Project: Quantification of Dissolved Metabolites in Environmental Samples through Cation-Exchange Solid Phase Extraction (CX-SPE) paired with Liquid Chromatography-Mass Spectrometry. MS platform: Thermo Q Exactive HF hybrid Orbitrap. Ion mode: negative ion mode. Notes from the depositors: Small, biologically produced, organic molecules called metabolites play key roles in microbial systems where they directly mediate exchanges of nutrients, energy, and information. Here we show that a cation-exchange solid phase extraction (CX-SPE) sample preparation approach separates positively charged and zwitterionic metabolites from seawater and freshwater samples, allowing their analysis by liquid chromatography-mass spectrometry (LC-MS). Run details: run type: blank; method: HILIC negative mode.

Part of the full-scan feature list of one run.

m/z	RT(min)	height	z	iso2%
162.078	13.68	7.6e4	-	-
200.058	13.68	7.5e4	-	-
94.004	13.68	7.3e4	-	-
196.063	13.68	7.2e4	-	-
155.988	13.68	6.6e4	-	-
155.036	13.68	6.3e4	-	-
211.074	13.68	5.9e4	-	-
137.046	13.68	5.5e4	-	-
158.072	13.68	5.4e4	-	-
255.101	13.68	5.4e4	-	-
79.029	13.68	5.3e4	-	-
117.045	13.68	5.2e4	-	-
170.047	13.68	5.1e4	-	-
147.056	13.68	5.1e4	-	-
193.035	13.68	4.8e4	-	-
219.089	13.68	4.4e4	-	-
226.074	13.68	4.3e4	-	-
253.085	13.68	4.3e4	-	-
223.074	13.68	4.3e4	-	-
199.074	13.70	5.1e4	-	-
506.833	13.70	5.0e4	-	-
188.939	13.71	3.6e5	-	-
114.935	13.71	9.2e4	-	-
171.983	13.71	5.1e4	-	-
118.951	13.73	6.0e4	-	-
195.992	13.75	4.5e4	-	-
114.935	13.76	8.2e4	-	-
152.986	13.80	3.5e5	-	-
61.010	13.81	4.5e4	-	-
107.986	13.83	1.2e5	-	-
268.925	13.83	1.0e5	-	-
61.017	13.84	1.3e5	-	-
212.019	13.84	5.2e4	-	-
216.981	13.86	9.1e4	-	-
178.934	13.86	4.5e4	-	-
122.035	13.88	2.7e5	-	-
215.002	13.93	2.2e5	-	-
144.975	13.93	1.7e5	-	-
170.004	13.93	1.2e5	-	-
281.052	13.93	7.9e4	-	-
122.035	13.94	2.4e5	-	-
166.957	13.94	1.8e5	-	-
126.934	13.94	4.2e4	-	-
125.899	13.96	8.2e4	-	-
180.077	13.96	4.7e4	-	-
61.001	13.98	1.4e5	-	-
164.986	13.99	4.5e4	-	-
226.995	14.01	1.3e5	-	-
104.024	14.03	7.2e4	-	-
61.004	14.03	4.1e4	-	-
93.045	14.03	4.1e4	-	-
222.969	14.04	7.1e4	-	-
155.988	14.08	1.6e5	-	-
89.014	14.08	1.0e5	-	-
183.491	14.08	9.7e4	-	-
191.094	14.08	8.7e4	-	-
200.094	14.08	7.8e4	-	-
109.941	14.08	6.0e4	-	-
169.052	14.08	5.9e4	-	-
242.105	14.08	4.9e4	-	-
180.926	14.08	4.8e4	-	-
262.961	14.08	4.8e4	-	-
148.062	14.08	4.6e4	-	-
172.051	14.08	4.4e4	-	-
99.989	14.09	3.6e5	-	-
90.009	14.09	2.7e5	-	-
66.009	14.09	2.4e5	-	-
93.008	14.09	2.0e5	-	-
174.078	14.09	9.4e4	-	-
228.089	14.09	8.9e4	-	-
143.035	14.09	7.3e4	-	-
243.100	14.09	7.3e4	-	-
188.058	14.09	7.3e4	-	-
179.057	14.09	6.8e4	-	-
158.035	14.09	6.4e4	-	-
188.094	14.09	6.3e4	-	-
223.074	14.09	6.2e4	-	-
255.101	14.09	5.7e4	-	-
76.987	14.09	5.7e4	-	-
241.085	14.09	5.2e4	-	-
224.094	14.09	5.1e4	-	-
132.039	14.09	5.1e4	-	-
182.047	14.09	5.0e4	-	-
116.034	14.09	4.9e4	-	-
220.084	14.09	4.7e4	-	-
94.040	14.09	4.7e4	-	-
176.046	14.09	4.6e4	-	-
215.094	14.09	4.6e4	-	-
240.089	14.09	4.5e4	-	-
271.999	14.11	6.9e4	-	-
181.331	14.14	5.7e4	-	-
186.988	14.17	5.6e4	-	-
180.996	14.19	1.8e5	-	-
197.999	14.21	7.1e4	-	-
84.990	14.21	5.0e4	-	-
320.896	14.21	4.2e4	-	-
138.978	14.22	1.3e5	-	-
61.017	14.27	1.2e5	-	-
264.900	14.27	5.5e4	-	-
115.050	14.27	4.3e4	-	-
177.981	14.31	8.1e4	-	-
204.005	14.31	5.1e4	-	-
132.020	14.31	5.1e4	-	-
226.074	14.31	4.7e4	-	-
232.084	14.31	4.7e4	-	-
180.981	14.34	8.2e4	-	-
141.001	14.36	9.8e4	-	-
122.035	14.37	2.4e5	-	-
224.907	14.39	7.8e4	-	-
118.998	14.40	2.3e5	-	-
149.009	14.44	3.7e5	-	-
139.006	14.44	8.5e4	-	-
210.008	14.45	5.9e4	-	-
434.898	14.47	7.7e4	-	-
112.003	14.47	4.2e4	-	-
168.981	14.49	2.4e5	-	-
201.040	14.49	8.0e4	-	-
61.009	14.49	4.8e4	-	-
121.044	14.49	4.5e4	-	-
328.933	14.50	2.4e5	-	-
468.926	14.50	1.7e5	1	-
368.926	14.50	1.2e5	-	-
61.036	14.50	8.5e4	-	-
135.030	14.50	8.5e4	-	-
188.994	14.50	6.3e4	-	-
156.988	14.50	6.1e4	-	-
224.964	14.50	6.0e4	-	-
347.024	14.50	4.9e4	-	-
278.935	14.50	4.4e4	-	-
452.930	14.52	3.0e5	1	-
203.985	14.52	2.1e5	-	-
446.945	14.52	1.6e5	-	-
200.934	14.52	9.0e4	-	-
203.056	14.52	7.9e4	-	-
223.995	14.52	4.7e4	-	-
258.922	14.52	4.3e4	-	-
100.488	14.53	1.6e5	-	-
115.039	14.53	8.9e4	-	-
61.027	14.53	7.3e4	-	-
412.075	14.53	4.8e4	-	-
158.975	14.55	3.0e5	-	-
156.996	14.55	2.4e5	-	-
61.017	14.55	2.2e5	-	-
125.899	14.55	1.1e5	-	-
402.981	14.55	1.1e5	-	-
285.965	14.55	1.1e5	-	-
365.944	14.55	8.1e4	-	-
345.948	14.55	6.6e4	-	-
101.488	14.55	6.4e4	-	-
258.946	14.55	6.2e4	-	-
302.362	14.55	5.8e4	-	-
212.132	14.55	5.2e4	-	-
692.902	14.55	4.9e4	-	-
461.034	14.57	2.3e5	-	-
123.901	14.57	2.0e5	-	-
63.961	14.57	1.2e5	-	-
91.021	14.57	1.2e5	-	-
147.029	14.57	1.2e5	-	-
302.373	14.57	9.0e4	-	-
320.936	14.57	8.8e4	-	-
721.082	14.57	6.0e4	-	-
201.725	14.57	5.5e4	-	-
478.927	14.57	5.4e4	-	-
200.252	14.57	5.4e4	-	-
81.952	14.57	4.9e4	-	-
133.040	14.58	1.4e5	-	-
161.083	14.58	9.5e4	-	-
191.057	14.58	8.8e4	-	-
156.056	14.58	7.8e4	-	-
200.094	14.58	7.7e4	-	-
200.058	14.58	6.6e4	-	-
508.919	14.58	6.5e4	-	-
211.074	14.58	6.4e4	-	-
197.971	14.58	5.9e4	-	-
106.980	14.58	5.2e4	-	-
217.072	14.58	4.8e4	-	-
238.942	14.58	4.4e4	-	-
90.009	14.60	3.6e5	-	-
138.066	14.60	2.2e5	-	-
114.935	14.60	1.2e5	-	-
178.062	14.60	1.2e5	-	-
140.046	14.60	1.1e5	-	-
150.030	14.60	1.0e5	-	-
158.047	14.60	9.7e4	-	-
188.057	14.60	9.7e4	-	-
166.062	14.60	9.6e4	-	-
123.019	14.60	9.0e4	-	-
132.039	14.60	7.1e4	-	-
177.041	14.60	6.5e4	-	-
132.020	14.60	6.4e4	-	-
137.024	14.60	5.2e4	-	-
172.051	14.60	4.5e4	-	-
141.066	14.60	4.3e4	-	-
215.094	14.60	4.1e4	-	-
61.027	14.61	5.7e4	-	-
158.008	14.63	2.8e5	-	-
124.001	14.63	4.7e4	-	-
182.009	14.68	1.6e5	-	-
228.932	14.69	2.6e5	-	-
198.954	14.69	8.8e4	-	-
150.962	14.71	9.6e4	-	-
287.954	14.71	9.0e4	-	-
216.934	14.71	8.7e4	-	-
256.927	14.71	7.2e4	-	-
209.976	14.71	6.7e4	-	-
204.913	14.71	4.6e4	-	-
243.088	14.73	6.9e4	-	-
272.019	14.73	5.1e4	-	-
205.495	14.73	4.9e4	-	-
218.960	14.73	4.8e4	-	-
196.063	14.76	1.0e5	-	-
204.998	14.76	9.0e4	-	-
166.062	14.76	8.0e4	-	-
187.653	14.76	6.9e4	-	-
125.024	14.76	6.8e4	-	-
154.062	14.76	5.3e4	-	-
184.007	14.76	4.4e4	-	-
147.056	14.76	4.2e4	-	-
89.990	14.78	1.6e5	-	-
94.992	14.78	5.6e4	-	-
110.969	14.80	1.5e5	-	-
61.003	14.80	1.4e5	-	-
292.894	14.80	4.9e4	-	-
210.972	14.81	3.2e5	-	-
280.986	14.81	2.2e5	2	-
264.899	14.81	1.5e5	-	-
200.965	14.81	1.3e5	-	-
187.322	14.81	9.6e4	-	-
340.931	14.81	4.4e4	-	-
270.940	14.83	2.2e5	-	-
262.954	14.83	1.4e5	-	-
190.965	14.83	8.4e4	-	-
252.902	14.83	5.8e4	-	-
348.917	14.83	5.2e4	-	-
330.872	14.83	5.0e4	-	-
366.928	14.83	4.5e4	-	-
224.907	14.84	2.2e5	-	-
300.867	14.86	8.8e4	-	-
208.937	14.88	6.8e4	-	-
269.943	14.88	6.5e4	-	-
260.874	14.90	2.0e5	-	-
151.051	14.90	7.9e4	-	-
380.824	14.90	6.6e4	-	-
172.071	14.90	6.1e4	-	-
212.132	14.90	5.3e4	-	-
176.046	14.90	4.8e4	-	-
402.805	14.90	4.2e4	-	-
108.019	14.91	2.5e5	-	-
238.892	14.91	2.5e5	-	-
456.809	14.91	1.3e5	-	-
210.059	14.91	1.2e5	-	-
358.842	14.91	1.2e5	-	-
69.008	14.91	1.0e5	-	-
478.791	14.91	8.6e4	-	-
135.030	14.91	8.0e4	-	-
98.035	14.91	7.1e4	-	-
151.062	14.91	6.9e4	-	-
198.971	14.91	6.8e4	-	-
243.100	14.91	6.0e4	-	-
137.046	14.91	5.2e4	-	-
94.040	14.91	4.2e4	-	-
255.101	14.91	4.2e4	-	-
226.003	14.93	3.1e5	-	-
336.860	14.93	2.6e5	-	-
191.019	14.93	2.1e5	-	-
270.926	14.93	1.7e5	-	-
96.984	14.93	1.4e5	-	-
492.881	14.93	1.2e5	-	-
180.981	14.93	1.1e5	-	-
576.759	14.93	8.8e4	-	-
217.985	14.93	5.6e4	-	-
283.629	14.93	4.9e4	-	-
100.003	14.93	4.6e4	-	-
252.915	14.94	3.6e5	-	-
139.969	14.94	1.2e5	-	-
95.983	14.94	1.1e5	-	-
64.000	14.94	8.0e4	-	-
212.020	14.94	7.1e4	-	-
252.983	14.94	6.7e4	-	-
283.638	14.94	5.8e4	-	-
199.074	14.94	5.7e4	-	-
94.004	14.96	9.8e4	-	-
61.036	14.96	8.8e4	-	-
804.922	14.96	8.1e4	-	-
191.057	14.96	7.5e4	-	-
193.003	14.96	5.2e4	-	-
272.497	14.98	1.2e5	-	-
156.056	14.98	7.7e4	-	-
115.029	14.98	7.3e4	-	-
232.884	14.98	7.1e4	-	-
61.011	14.98	6.2e4	-	-
236.938	14.99	3.4e5	-	-
61.017	14.99	2.3e5	-	-
120.937	14.99	1.9e5	-	-
308.049	15.01	3.1e5	-	-
195.927	15.01	3.0e5	-	-
214.081	15.01	1.8e5	-	-
134.915	15.01	1.4e5	-	-
81.952	15.01	1.3e5	-	-
180.942	15.01	1.1e5	-	-
61.027	15.01	1.0e5	-	-
76.003	15.01	9.1e4	-	-
840.992	15.01	7.5e4	-	-
227.577	15.01	6.6e4	-	-
181.993	15.01	6.4e4	-	-
100.959	15.01	4.4e4	-	-
409.002	15.02	3.5e5	-	-
61.115	15.02	2.9e5	-	-
176.916	15.02	1.6e5	-	-
96.713	15.02	1.5e5	-	-
528.952	15.02	1.5e5	-	-
97.206	15.02	1.4e5	-	-
314.878	15.02	1.3e5	-	-
254.895	15.02	9.5e4	-	-
648.901	15.02	7.8e4	-	-
721.044	15.02	5.3e4	-	-
82.960	15.02	5.3e4	-	-
95.951	15.04	2.2e5	-	-
218.905	15.04	1.7e5	-	-
230.013	15.04	1.1e5	-	-
176.997	15.04	5.8e4	-	-
233.020	15.04	5.5e4	-	-
96.942	15.05	2.8e5	-	-
210.992	15.05	2.1e5	-	-
215.997	15.05	2.1e5	-	-
176.933	15.05	7.3e4	-	-
211.279	15.05	4.6e4	-	-
122.035	15.07	2.6e5	-	-
684.973	15.07	1.3e5	-	-
218.944	15.07	1.1e5	-	-
254.912	15.07	1.1e5	-	-
252.984	15.07	1.0e5	-	-
281.249	15.07	6.3e4	-	-
61.005	15.07	5.5e4	-	-
434.827	15.07	5.3e4	-	-
166.998	15.07	4.9e4	-	-
191.020	15.09	3.2e5	-	-
288.950	15.09	1.6e5	-	-
203.056	15.09	1.2e5	-	-
210.972	15.09	1.1e5	-	-
356.890	15.09	6.1e4	-	-
612.830	15.09	5.8e4	-	-
270.926	15.10	3.4e5	-	-
456.809	15.10	1.4e5	-	-
139.006	15.10	1.0e5	-	-
270.940	15.10	9.7e4	-	-
253.915	15.10	9.4e4	-	-
576.760	15.10	9.3e4	-	-
196.976	15.10	5.9e4	-	-
346.873	15.10	4.6e4	-	-
95.975	15.10	4.3e4	-	-
358.842	15.12	1.2e5	-	-
478.791	15.12	9.5e4	-	-
132.029	15.12	7.4e4	-	-
598.741	15.12	7.0e4	-	-
195.051	15.12	6.1e4	-	-
330.961	15.12	5.3e4	-	-
260.874	15.14	1.7e5	-	-
185.999	15.14	9.8e4	-	-
348.904	15.14	5.4e4	-	-
114.994	15.16	3.5e5	-	-
184.991	15.16	3.3e5	1	-
300.867	15.16	8.4e4	-	-
380.823	15.16	8.0e4	-	-
233.972	15.16	7.1e4	-	-
170.997	15.16	7.0e4	-	-
402.806	15.16	5.9e4	-	-
190.965	15.17	2.2e5	-	-
262.954	15.17	4.6e4	-	-
122.035	15.19	3.3e5	-	-
272.025	15.19	9.8e4	-	-
217.977	15.21	5.5e4	-	-
132.039	15.21	4.3e4	-	-
307.986	15.22	4.6e4	-	-
252.979	15.24	4.3e4	-	-
210.989	15.26	4.6e4	-	-
188.331	15.27	2.1e5	-	-
208.935	15.27	1.3e5	-	-
224.907	15.29	2.8e5	-	-
330.871	15.31	9.5e4	-	-
235.954	15.31	5.4e4	-	-
264.900	15.32	1.6e5	-	-
283.002	15.32	1.2e5	2	-
210.932	15.32	7.3e4	-	-
188.666	15.32	6.4e4	-	-
366.838	15.32	4.3e4	-	-
61.026	15.32	4.2e4	-	-
96.969	15.41	2.0e5	-	-
99.989	15.41	1.5e5	-	-
138.970	15.41	1.2e5	-	-
99.925	15.41	5.0e4	-	-
168.981	15.41	4.7e4	-	-
96.984	15.42	1.1e5	-	-
206.047	15.42	8.5e4	-	-
125.899	15.42	6.9e4	-	-
132.867	15.42	6.7e4	-	-
286.913	15.42	4.2e4	-	-
223.987	15.44	6.0e4	-	-
214.081	15.47	1.4e5	-	-
131.975	15.49	4.6e4	-	-
